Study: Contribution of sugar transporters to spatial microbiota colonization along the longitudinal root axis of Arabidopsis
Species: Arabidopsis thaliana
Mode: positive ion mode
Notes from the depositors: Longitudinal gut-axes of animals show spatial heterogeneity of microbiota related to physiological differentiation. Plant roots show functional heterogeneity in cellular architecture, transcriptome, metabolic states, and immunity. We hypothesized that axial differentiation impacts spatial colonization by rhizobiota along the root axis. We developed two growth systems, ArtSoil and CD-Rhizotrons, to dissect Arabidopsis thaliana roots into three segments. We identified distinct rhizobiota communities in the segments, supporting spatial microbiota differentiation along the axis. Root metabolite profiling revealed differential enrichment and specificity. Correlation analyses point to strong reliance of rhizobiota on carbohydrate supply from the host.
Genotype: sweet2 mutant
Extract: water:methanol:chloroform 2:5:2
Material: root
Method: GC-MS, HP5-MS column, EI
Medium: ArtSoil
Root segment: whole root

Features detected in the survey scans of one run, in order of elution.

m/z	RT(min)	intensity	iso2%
159.1	8.42	1.1e4	-
133.0	8.42	9.4e3	-
129.0	8.42	8.7e3	-
103.0	8.42	7.5e3	-
118.0	8.42	4.8e3	-
160.0	8.42	3.2e3	-
102.0	8.42	3.2e3	-
104.0	8.43	3.4e3	-
114.0	8.44	2.2e3	-
116.0	8.44	1.1e4	-
100.0	8.44	2.9e3	-
144.0	8.44	2.4e3	-
132.0	8.45	1.5e4	-
113.1	8.45	6.3e3	-
146.1	8.45	3.0e3	-
140.1	8.45	2.9e3	-
99.1	8.45	1.1e4	-
84.1	8.45	1.0e4	-
141.1	8.45	6.9e3	-
155.1	8.45	5.8e3	-
154.1	8.45	1.9e3	-
70.1	8.46	8.8e3	-
97.0	8.46	3.4e3	-
83.0	8.46	3.3e3	-
66.9	8.46	2.9e3	-
145.0	8.46	3.9e3	-
157.0	8.46	1.9e3	-
228.1	8.48	5.6e3	11
125.0	8.49	2.9e3	-
98.0	8.49	3.7e3	-
211.1	8.50	3.0e3	-
205.0	8.50	1.9e3	-
171.1	8.50	4.1e3	-
186.0	8.52	2.7e3	-
158.0	8.57	2.9e3	-
133.0	8.57	1.6e4	-
114.0	8.57	6.7e3	-
101.0	8.57	6.0e3	-
87.0	8.57	5.2e3	-
172.0	8.57	5.1e3	-
188.1	8.57	3.7e3	-
102.0	8.57	3.7e3	-
116.0	8.57	2.7e3	-
88.0	8.57	2.3e3	-
262.1	8.57	1.2e4	15
132.0	8.57	3.8e3	-
119.0	8.57	2.5e3	-
144.0	8.57	2.1e3	-
189.0	8.58	3.1e3	-
259.0	8.58	4.6e3	15
128.1	8.58	3.2e3	-
136.0	8.58	1.8e3	-
180.0	8.58	3.0e3	-
201.1	8.61	2.0e3	-
232.1	8.62	3.3e3	10
260.0	8.62	1.8e3	-
111.1	8.64	2.6e3	-
99.1	8.64	1.3e4	-
84.1	8.64	1.2e4	-
155.1	8.64	9.0e3	-
173.1	8.64	6.2e3	-
83.0	8.64	6.1e3	-
128.1	8.64	5.5e3	-
112.1	8.64	4.9e3	-
98.1	8.64	4.2e3	-
68.1	8.64	2.5e3	-
141.1	8.64	2.2e3	-
82.0	8.64	2.0e3	-
70.1	8.64	1.5e4	-
113.1	8.64	1.4e4	-
126.1	8.64	1.1e4	-
156.1	8.64	5.6e3	-
97.0	8.64	3.5e3	-
169.1	8.65	3.9e3	-
129.0	8.65	1.2e4	-
220.1	8.65	3.8e3	-
204.1	8.65	1.5e4	-
104.0	8.65	1.2e4	-
203.0	8.65	1.2e4	-
219.1	8.65	9.4e3	-
101.0	8.65	7.9e3	-
373.1	8.65	7.9e3	22
217.1	8.65	5.8e3	-
293.1	8.65	4.1e3	-
88.0	8.65	3.7e3	-
96.0	8.65	3.1e3	-
359.0	8.65	1.8e3	-
61.0	8.66	1.6e4	15
178.0	8.66	1.6e4	-
107.0	8.66	1.5e4	23
239.0	8.66	1.5e4	29
120.0	8.66	1.3e4	-
89.0	8.66	1.2e4	-
175.0	8.66	1.1e4	-
176.0	8.66	8.5e3	-
287.0	8.66	7.7e3	4
102.0	8.66	7.4e3	-
143.0	8.66	3.3e3	-
295.1	8.66	2.6e3	-
162.0	8.66	2.5e3	-
187.0	8.66	1.8e3	-
145.0	8.66	1.5e4	-
116.0	8.66	1.3e4	-
161.0	8.66	9.8e3	-
297.1	8.66	9.6e3	-
387.1	8.66	7.0e3	21
91.0	8.66	6.9e3	-
89.8	8.66	6.2e3	-
106.0	8.66	6.0e3	-
252.0	8.66	3.3e3	-
311.0	8.66	2.6e3	-
93.0	8.66	2.5e3	-
215.0	8.66	2.3e3	-
281.0	8.66	2.1e3	-
237.0	8.66	4.8e3	-
280.0	8.68	2.1e3	-
224.0	8.70	4.0e3	-
110.0	8.70	3.6e3	-
254.1	8.70	3.8e3	-
238.0	8.70	2.7e3	-
217.0	8.71	2.3e3	-
144.0	8.71	3.1e3	-
286.0	8.71	2.6e3	-
146.1	8.72	8.3e3	-
101.0	8.73	3.0e3	-
141.1	8.73	2.1e3	-
173.0	8.73	6.6e3	-
99.1	8.73	4.5e3	-
85.1	8.73	1.4e4	-
129.0	8.73	3.9e3	-
172.0	8.73	1.9e3	-
181.0	8.75	1.5e4	-
155.0	8.75	1.1e4	-
162.9	8.75	4.3e3	-
137.0	8.75	4.2e3	19
171.0	8.75	3.2e3	-
164.9	8.75	2.5e3	-
211.1	8.78	5.9e3	-
68.0	8.78	3.2e3	-
265.0	8.78	2.0e3	-
280.0	8.78	1.9e3	-
111.0	8.79	1.8e3	-
340.9	8.80	2.5e3	22
231.1	8.82	7.9e3	13
136.0	8.83	1.3e4	7
106.0	8.83	8.7e3	-
129.0	8.86	2.1e3	-
146.1	8.86	6.1e3	-
132.0	8.86	4.0e3	-
221.0	8.86	1.8e3	-
117.1	8.87	1.3e4	-
218.1	8.87	1.2e4	-
219.1	8.87	9.6e3	-
220.0	8.87	2.9e3	-
101.0	8.87	1.8e3	-
100.0	8.87	4.5e3	-
115.0	8.89	5.6e3	-
116.0	8.89	1.9e3	-
232.0	8.90	4.4e3	13
216.1	8.90	2.5e3	-
341.0	8.92	2.5e3	25
156.1	8.93	3.8e3	-
85.1	8.94	1.3e4	-
71.1	8.94	1.1e4	-
84.1	8.94	5.7e3	-
99.0	8.94	3.9e3	-
141.1	8.94	2.8e3	-
111.0	8.94	1.9e3	-
155.1	8.94	2.8e3	-
203.0	9.00	1.8e3	-
117.0	9.00	7.3e3	-
112.0	9.00	3.9e3	-
162.0	9.00	2.0e3	-
256.0	9.01	2.8e3	-
217.0	9.01	2.0e3	-
276.1	9.02	3.2e3	-
86.0	9.02	5.8e3	-
100.0	9.02	3.5e3	-
248.1	9.03	1.3e4	-
249.1	9.03	5.1e3	-
145.0	9.03	2.3e3	-
143.0	9.03	1.9e3	-
172.0	9.04	1.3e4	-
133.0	9.04	9.5e3	-
129.0	9.04	8.5e3	-
173.0	9.04	7.5e3	-
116.0	9.04	5.1e3	-
218.1	9.04	3.8e3	12
61.0	9.04	2.8e3	-
262.1	9.04	2.5e3	-
111.0	9.04	2.3e3	-
183.0	9.04	5.3e3	-
156.1	9.05	2.5e3	-
109.0	9.05	2.2e3	-
98.0	9.08	2.6e3	-
207.0	9.09	4.3e3	-
431.1	9.09	9.2e3	12
325.0	9.10	1.4e4	25
116.0	9.11	3.5e3	-
240.1	9.11	2.2e3	-
101.0	9.13	2.0e3	-
84.1	9.14	7.2e3	-
111.0	9.14	2.2e3	-
128.0	9.14	1.8e3	-
113.1	9.14	9.3e3	-
99.1	9.14	7.3e3	-
70.1	9.14	7.1e3	-
155.1	9.14	4.8e3	-
169.1	9.14	3.5e3	-
112.1	9.14	2.6e3	-
203.0	9.14	2.0e3	-
185.0	9.14	1.9e3	-
83.1	9.14	3.2e3	-
254.1	9.14	3.2e3	13
180.0	9.16	2.9e3	14
129.0	9.20	1.8e3	-
221.0	9.22	2.8e3	-
183.0	9.22	2.3e3	-
207.0	9.23	4.1e3	-
85.1	9.24	7.0e3	-
129.0	9.26	2.2e3	-
227.0	9.27	4.9e3	10
100.0	9.27	2.5e3	-
102.0	9.28	4.1e3	-
294.0	9.28	1.9e3	-
189.0	9.28	1.4e4	18
292.1	9.28	1.3e4	-
103.0	9.28	7.9e3	-
133.0	9.28	5.5e3	-
205.0	9.28	4.9e3	-
293.1	9.28	4.3e3	-
307.1	9.28	2.5e3	-
118.0	9.29	1.7e3	-
183.0	9.29	1.9e3	-
117.0	9.29	8.3e3	-
101.0	9.29	5.8e3	-
116.0	9.29	5.5e3	-
119.0	9.29	2.3e3	-
222.0	9.31	2.4e3	-
184.0	9.33	9.3e3	-
285.1	9.33	3.6e3	9
174.0	9.33	2.0e3	-
241.1	9.35	6.4e3	10
99.0	9.35	4.4e3	-
255.1	9.35	3.7e3	-
113.0	9.35	2.6e3	-
256.1	9.36	3.5e3	-
143.0	9.37	3.5e3	-
103.0	9.42	5.2e3	-
191.0	9.42	2.1e3	-
221.1	9.45	8.9e3	14
355.0	9.45	4.2e3	-
443.1	9.45	3.0e3	-
444.1	9.45	1.8e3	-
281.0	9.46	4.8e3	19
266.9	9.46	3.7e3	-
153.0	9.46	2.0e3	-
213.0	9.46	2.3e3	-
217.1	9.46	2.1e3	18
225.1	9.48	1.8e3	-
207.1	9.50	4.9e3	-
187.1	9.51	2.9e3	-
105.0	9.51	2.4e3	-
61.0	9.51	2.0e3	-
101.0	9.51	1.9e3	-
132.0	9.51	1.4e4	-
81.1	9.51	8.5e3	-
185.1	9.51	2.3e3	-
143.0	9.51	2.2e3	-
110.1	9.51	1.6e4	-
70.1	9.51	1.5e4	-
96.1	9.51	1.5e4	-
171.1	9.51	3.4e3	-
141.1	9.51	2.3e3	-
153.1	9.51	2.1e3	-
82.1	9.52	1.2e4	-
67.0	9.52	8.2e3	-
157.1	9.52	7.9e3	22
86.1	9.52	5.5e3	-
68.1	9.52	2.9e3	-
155.1	9.52	2.0e3	-
240.0	9.54	1.9e3	-
241.1	9.55	1.4e4	11
256.1	9.55	3.9e3	14
151.0	9.59	2.6e3	-
119.0	9.60	1.0e4	-
91.0	9.60	3.7e3	-
118.0	9.60	3.0e3	-
193.0	9.60	1.4e4	10
221.1	9.60	7.1e3	7
208.1	9.60	3.3e3	-
175.1	9.60	2.8e3	-
216.1	9.60	1.5e4	-
117.0	9.60	1.3e4	-
132.0	9.60	1.1e4	-
114.0	9.60	1.0e4	-
101.1	9.60	8.8e3	-
103.0	9.60	8.2e3	-
190.0	9.60	7.3e3	-
115.0	9.60	6.0e3	-
72.1	9.60	5.8e3	-
217.1	9.60	5.8e3	-
191.0	9.60	4.6e3	-
174.0	9.60	4.5e3	-
163.1	9.60	4.5e3	-
172.0	9.60	4.3e3	-
102.0	9.60	3.9e3	-
144.0	9.60	3.4e3	-
86.0	9.60	2.8e3	-
150.0	9.60	2.6e3	-
135.0	9.60	2.6e3	-
89.0	9.60	2.5e3	-
99.0	9.60	2.4e3	-
158.0	9.60	2.4e3	-
202.0	9.60	2.0e3	-
85.1	9.61	4.9e3	-
70.0	9.61	3.4e3	-
88.0	9.61	2.0e3	-
129.0	9.61	2.0e3	-
230.1	9.64	2.9e3	17
221.1	9.65	2.8e3	-
129.1	9.68	3.7e3	-
179.0	9.71	1.8e3	22
202.0	9.72	1.9e3	-
111.0	9.75	1.8e3	-
87.0	9.76	2.9e3	-
247.1	9.76	8.0e3	12
101.0	9.76	5.0e3	-
116.0	9.76	4.2e3	-
217.0	9.76	4.0e3	-
102.0	9.76	3.2e3	-
262.1	9.76	2.3e3	-
219.0	9.76	2.2e3	-
189.0	9.76	1.8e3	-
233.0	9.76	1.8e3	-
103.0	9.76	4.1e3	-
129.0	9.76	2.2e3	-
175.1	9.77	2.4e3	-
198.0	9.77	2.1e3	-
95.1	9.79	2.9e3	-
121.0	9.79	2.4e3	-
93.0	9.79	2.2e3	-
136.0	9.80	2.2e3	-
240.1	9.81	4.1e3	-
221.0	9.82	4.2e3	-
281.0	9.82	2.1e3	-
117.0	9.82	1.4e4	-
306.1	9.82	6.6e3	13
143.0	9.82	3.6e3	-
234.1	9.82	3.6e3	-
233.1	9.82	3.0e3	-
116.0	9.82	2.6e3	-
145.1	9.83	1.2e4	-
111.1	9.83	4.9e3	-
219.0	9.83	2.1e3	-
303.1	9.83	1.8e3	-
171.0	9.89	2.2e3	-
103.0	9.90	5.5e3	-
115.0	9.90	4.6e3	-
116.0	9.90	2.9e3	-
205.0	9.90	2.4e3	-
135.0	9.90	2.0e3	-
203.1	9.90	1.6e4	-
202.1	9.90	1.6e4	-
320.1	9.90	1.5e4	17
133.0	9.90	1.4e4	-
130.0	9.90	1.3e4	-
132.0	9.90	1.0e4	-
102.0	9.90	7.1e3	-
114.0	9.90	6.8e3	-
204.0	9.90	6.7e3	-
294.1	9.90	5.7e3	8
191.0	9.90	5.4e3	14
230.1	9.90	5.3e3	-
146.1	9.90	3.9e3	-
172.0	9.90	3.5e3	-
159.0	9.90	3.4e3	-
160.0	9.90	3.1e3	-
158.0	9.90	2.9e3	-
174.0	9.90	2.9e3	-
188.0	9.90	2.3e3	-
231.0	9.90	2.3e3	-
276.1	9.90	2.1e3	22
248.1	9.90	2.1e3	-
144.0	9.90	2.0e3	-
163.0	9.90	1.7e3	-
186.0	9.90	3.4e3	-
216.1	9.90	2.2e3	-
141.1	9.91	1.2e4	-
111.1	9.91	4.2e3	-
68.1	9.91	3.0e3	-
168.1	9.91	2.8e3	-
156.1	9.91	2.4e3	-
158.1	9.91	2.3e3	-
98.1	9.91	1.6e4	-
112.1	9.91	1.4e4	-
126.1	9.91	1.3e4	-
83.1	9.91	1.3e4	-
97.1	9.91	1.1e4	-
140.1	9.91	8.4e3	-
